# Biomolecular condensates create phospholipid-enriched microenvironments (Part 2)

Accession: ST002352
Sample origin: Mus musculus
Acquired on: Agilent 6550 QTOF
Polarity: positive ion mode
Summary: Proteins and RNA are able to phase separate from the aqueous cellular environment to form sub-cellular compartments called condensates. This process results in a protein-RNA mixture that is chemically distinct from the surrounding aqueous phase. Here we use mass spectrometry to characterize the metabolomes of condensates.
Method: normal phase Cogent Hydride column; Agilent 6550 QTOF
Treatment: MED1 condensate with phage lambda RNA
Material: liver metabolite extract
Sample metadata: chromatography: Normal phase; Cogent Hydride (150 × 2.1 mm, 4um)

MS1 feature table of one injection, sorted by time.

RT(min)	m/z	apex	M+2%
2.07	788.6	1.5e4	-
2.09	371.3	2.7e4	-
2.09	332.2	2.5e4	-
2.09	358.3	2.4e4	-
2.09	318.2	2.1e4	-
2.09	385.3	1.7e4	-
2.09	291.2	1.7e4	-
2.09	229.2	1.6e4	-
2.10	301.2	3.4e4	-
2.10	570.5	3.2e4	-
2.10	370.3	2.9e4	-
2.10	287.2	2.7e4	-
2.10	300.3	2.6e4	-
2.10	357.3	2.4e4	-
2.10	185.1	1.9e4	-
2.10	169.1	1.8e4	-
2.10	270.2	1.7e4	-
2.10	397.3	1.6e4	-
2.10	304.2	1.4e4	-
2.12	329.3	3.1e4	-
2.12	274.2	2.1e4	-
2.12	137.1	1.5e4	-
2.14	343.3	3.0e4	-
2.14	344.3	2.6e4	-
2.14	328.3	2.6e4	-
2.14	316.2	2.2e4	-
2.14	253.2	2.0e4	-
2.14	186.1	1.6e4	-
2.15	360.3	2.6e4	-
2.17	199.1	2.6e4	-
2.17	300.3	2.5e4	-
2.17	388.3	2.4e4	-
2.17	416.2	2.2e4	-
2.17	287.2	2.1e4	-
2.17	688.5	1.9e4	-
2.19	243.2	3.4e4	-
2.19	288.2	2.1e4	-
2.19	225.2	2.1e4	-
2.19	122.1	2.0e4	-
2.19	215.1	1.8e4	-
2.19	381.3	1.7e4	-
2.19	265.2	1.6e4	-
2.19	395.4	1.4e4	-
2.20	114.1	2.9e4	-
2.20	260.2	2.5e4	-
2.20	197.2	1.6e4	-
2.22	325.3	3.7e4	-
2.22	315.3	3.5e4	-
2.22	200.1	1.7e4	-
2.22	218.1	1.5e4	-
2.23	245.2	3.3e4	-
2.23	330.3	2.9e4	-
2.23	300.2	2.4e4	-
2.23	298.3	1.5e4	-
2.23	411.4	1.5e4	-
2.25	614.5	3.5e4	-
2.25	860.7	2.6e4	-
2.25	385.3	1.8e4	-
2.25	198.2	1.5e4	-
2.29	239.2	2.0e4	-
2.32	113.0	2.4e4	-
2.33	251.2	1.7e4	-
2.38	325.3	3.1e4	-
2.38	202.1	3.0e4	-
2.40	158.1	2.8e4	-
2.48	902.2	1.9e4	-
2.48	122.1	1.6e4	-
2.57	136.1	2.8e4	-
2.57	785.5	1.4e4	-
2.58	475.3	1.6e4	-
2.58	153.0	1.6e4	-
2.65	904.7	2.2e4	-
2.67	759.4	3.3e4	-
2.68	315.2	3.1e4	-
2.68	216.2	2.9e4	-
2.68	300.3	2.4e4	-
2.68	237.2	2.2e4	-
2.70	637.3	2.0e4	-
2.70	169.1	1.8e4	-
2.71	329.3	2.7e4	-
2.71	790.6	2.6e4	-
2.71	276.2	2.3e4	-
2.71	259.2	2.1e4	-
2.71	109.1	2.1e4	-
2.71	239.2	2.0e4	-
2.71	198.1	2.0e4	-
2.71	274.2	2.0e4	-
2.71	272.2	2.0e4	-
2.71	232.2	1.9e4	-
2.71	258.2	1.8e4	-
2.71	318.2	1.6e4	-
2.71	339.3	1.6e4	-
2.71	370.3	1.6e4	-
2.73	273.2	2.3e4	-
2.73	111.0	2.3e4	-
2.73	183.1	2.1e4	-
2.73	215.1	1.9e4	-
2.73	316.2	1.9e4	-
2.73	97.1	1.9e4	-
2.73	383.3	1.6e4	-
